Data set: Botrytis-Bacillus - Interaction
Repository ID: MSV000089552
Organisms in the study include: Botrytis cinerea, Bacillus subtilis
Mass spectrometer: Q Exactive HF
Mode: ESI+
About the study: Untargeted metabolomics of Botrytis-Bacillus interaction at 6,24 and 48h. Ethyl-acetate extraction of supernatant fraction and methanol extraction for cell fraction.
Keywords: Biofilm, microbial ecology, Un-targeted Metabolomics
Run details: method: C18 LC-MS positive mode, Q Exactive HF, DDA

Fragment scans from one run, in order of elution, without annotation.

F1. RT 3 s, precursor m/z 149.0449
91.058 999
149.045 430
93.037 383
73.047 380
121.028 344
115.970 250
75.027 175
116.966 143
79.950 128
136.002 98
121.038 76
103.859 64

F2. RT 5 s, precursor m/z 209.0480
203.938 999
185.928 216
209.047 191
67.093 118

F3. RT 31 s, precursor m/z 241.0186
144.998 999
213.024 838
130.982 311
69.034 125
223.060 96
219.985 72
195.014 69
116.967 68
70.066 27
219.959 23
213.000 20

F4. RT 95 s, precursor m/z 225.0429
225.043 999
126.056 142
144.065 133
207.091 111
98.060 58
154.050 57
60.960 55
150.030 51

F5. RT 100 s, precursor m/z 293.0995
293.099 999
261.073 465
149.023 84
80.112 50
94.995 44

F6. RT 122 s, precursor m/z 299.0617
267.113 999
299.062 967
223.086 345
283.030 216
249.101 131
285.027 82
185.070 71
266.998 68
91.058 66
211.087 54
281.052 54
73.048 47
78.034 45
242.046 44
86.899 35

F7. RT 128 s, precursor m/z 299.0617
267.113 999
299.062 599
223.086 402
283.030 120
249.102 105
116.070 90
285.027 88
211.086 66
91.057 52
281.052 50
86.097 44
106.043 29
143.180 29
79.064 25
74.010 24

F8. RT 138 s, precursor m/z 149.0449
91.058 999
93.037 626
149.045 489
73.047 484
121.028 409
75.027 313
115.970 227
121.065 183
65.039 146
79.950 115
95.050 93

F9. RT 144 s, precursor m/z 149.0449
91.058 999
149.045 656
93.037 517
121.029 452
73.047 395
75.027 257
115.970 212
121.066 174
133.015 143
93.070 138
111.044 118
131.051 108

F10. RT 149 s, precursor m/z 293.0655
293.065 999
120.081 178
231.028 159
229.050 130
245.045 123
233.045 117
275.055 63
177.137 54
217.052 54

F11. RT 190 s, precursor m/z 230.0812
156.081 999
184.076 541
212.071 287
129.070 113
230.081 28

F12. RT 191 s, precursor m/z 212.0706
156.081 999
184.076 326
129.070 180
212.071 126

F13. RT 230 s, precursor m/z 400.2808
74.097 999
57.071 120
168.102 51
274.107 50
182.117 47
228.101 35
237.131 26
303.323 24
114.055 24
222.113 23
86.098 21
281.185 20

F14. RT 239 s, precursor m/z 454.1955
454.195 999
351.169 344
86.096 87
397.173 66

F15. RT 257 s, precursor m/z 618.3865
70.066 999
263.139 756
74.097 227
72.081 180
221.248 74
57.071 25
244.922 21

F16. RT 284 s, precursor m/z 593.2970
70.066 999
263.140 478
86.097 266
222.193 131
222.168 118
460.138 56
240.057 51
89.905 50
113.863 44

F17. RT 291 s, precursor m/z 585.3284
70.066 999
229.154 697
244.097 268
216.102 214
134.963 63
410.246 61
382.990 60
404.221 58
86.096 57

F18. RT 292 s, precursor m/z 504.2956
74.097 999
133.065 183
57.071 91
297.132 41
383.112 22

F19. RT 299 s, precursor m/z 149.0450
91.058 999
93.037 477
149.045 435
121.028 424
73.047 314
65.039 189
121.038 155
75.027 136
84.002 116
71.950 107

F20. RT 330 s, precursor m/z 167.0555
167.056 999
125.108 884
95.049 740
115.965 575
79.055 570
159.185 541
89.040 529
121.084 513

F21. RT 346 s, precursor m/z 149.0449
91.058 999
121.029 849
93.037 599
149.045 516
73.048 422
75.027 280
121.038 207
111.045 194
89.895 149

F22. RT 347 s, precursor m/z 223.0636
218.494 999
91.058 223
223.063 180
97.775 117
98.430 114
115.963 108
51.753 103
73.622 100

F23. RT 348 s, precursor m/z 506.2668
74.097 999
119.086 139
57.070 87
303.323 52
345.951 30
61.093 27

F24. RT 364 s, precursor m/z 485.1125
485.113 999
53.900 61
283.333 53
217.178 53
54.943 52

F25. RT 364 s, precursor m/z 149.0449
121.029 999
91.058 730
149.044 364
93.037 286
65.039 283
73.047 264
121.038 246
75.027 206
112.961 168

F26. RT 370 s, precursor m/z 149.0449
121.029 999
91.058 855
149.044 493
93.037 356
73.047 321

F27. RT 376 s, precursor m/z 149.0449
121.028 999
91.058 849
149.045 756
93.037 729
121.102 596
111.045 547

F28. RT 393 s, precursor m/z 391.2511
313.095 999
391.251 923
297.101 882
339.147 741
281.106 697
323.153 607
253.074 599
285.065 582
255.053 575
269.069 384
243.017 333
257.033 323
227.022 281
239.058 258
311.116 253
241.039 251
331.105 249
295.118 235

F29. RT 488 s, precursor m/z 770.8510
226.952 999
90.977 654
158.964 617
362.927 100
303.324 47
294.938 35
720.843 21
430.917 21

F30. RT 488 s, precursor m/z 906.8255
226.952 999
158.964 504
90.977 422
362.926 195
430.913 56
294.938 49
649.319 21

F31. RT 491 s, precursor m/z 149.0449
91.058 999
121.028 581
149.044 452
93.037 342
73.047 311
75.027 274
65.896 201
92.067 200

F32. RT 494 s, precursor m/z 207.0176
115.964 999
133.975 612
184.001 147
116.972 97
156.991 55
165.991 42
165.113 39
124.087 25
142.975 24

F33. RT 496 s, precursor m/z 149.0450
91.058 999
121.028 793
149.045 435
93.037 397
75.027 279
73.047 203
65.039 160
121.039 156
113.964 139
116.972 132
104.089 113
108.880 113
66.052 103

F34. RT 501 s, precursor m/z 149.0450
91.058 999
121.029 626
93.037 362
149.045 322
75.027 301
73.047 241
65.039 237
113.964 215
131.974 171
116.973 142
76.987 138
121.038 136
65.991 121
110.090 111

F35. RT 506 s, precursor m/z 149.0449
91.058 999
121.029 602
93.038 534
149.045 522
73.047 373
75.027 283
113.963 218
72.938 208
131.975 176
115.970 161
121.038 158
90.948 150
65.039 142
96.920 122

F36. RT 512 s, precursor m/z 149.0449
91.058 999
121.029 643
93.037 622
149.045 463
73.047 426
75.027 395
115.970 301
113.963 273
143.927 242
107.906 209
121.038 174
131.975 153
144.191 142

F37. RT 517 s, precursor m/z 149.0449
91.058 999
93.037 459
73.047 442
149.045 431
121.029 390
115.970 364
143.927 360
75.027 337
107.906 274
113.964 230
138.986 212
131.975 200
116.967 172
65.039 170
72.938 143
79.949 134
110.047 123
51.027 111

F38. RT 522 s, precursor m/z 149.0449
91.058 999
93.037 555
73.047 478
115.970 464
149.045 464
121.028 429
143.927 298
75.027 272
125.917 181
131.974 159
107.906 151
65.039 146
107.949 127
138.987 115
68.979 103
79.949 100
84.051 94

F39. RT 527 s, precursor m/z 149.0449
91.058 999
93.037 567
73.047 528
121.029 509
149.045 496
115.970 326
143.927 293
75.027 269
107.906 251
138.987 175
121.038 153
131.975 149
79.949 140
131.031 121
65.039 116
145.941 111
94.076 102

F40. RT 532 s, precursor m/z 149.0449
91.058 999
93.037 502
149.045 472
121.029 452
73.047 451
115.970 323
75.027 267
65.039 108
121.038 105
143.117 101

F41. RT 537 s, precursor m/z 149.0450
91.058 999
149.044 635
93.037 595
73.047 478
121.028 453
115.970 331
75.027 276
143.927 242
107.906 198
138.986 159
116.967 122
79.084 102

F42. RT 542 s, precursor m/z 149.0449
91.058 999
149.045 602
73.047 581
121.029 439
93.037 417
75.027 249
115.970 203
116.966 191
107.906 130
143.928 121
65.039 111
74.012 107
79.949 104

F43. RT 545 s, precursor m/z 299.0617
299.061 999
283.029 213
285.027 104
266.999 67
91.058 50

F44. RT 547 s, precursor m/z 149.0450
91.058 999
149.044 756
93.037 579
121.028 427
73.047 396
115.970 366
75.027 320
138.986 218
65.039 209
143.927 177
107.906 175
116.966 168

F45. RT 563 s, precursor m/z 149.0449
91.058 999
93.037 515
149.045 492
73.047 397
121.029 353
115.970 269
75.027 208
116.967 189
107.907 116
65.039 109
87.988 89
121.039 87

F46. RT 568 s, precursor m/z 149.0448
91.058 999
149.045 648
93.037 574
73.047 467
121.028 330
75.027 308
115.970 236
107.907 130
65.039 104
66.959 87
101.997 87

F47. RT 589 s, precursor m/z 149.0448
91.058 999
149.045 608
73.047 527
93.037 506
121.029 430
75.027 304
115.970 239
138.987 109
65.039 108
116.967 92
121.039 90
67.985 86
124.129 84
107.905 83
119.151 82

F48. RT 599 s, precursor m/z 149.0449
91.058 999
73.047 399
149.044 375
93.037 366
121.029 309
75.027 221
115.970 184
116.966 165
138.986 142
65.039 95
74.956 71
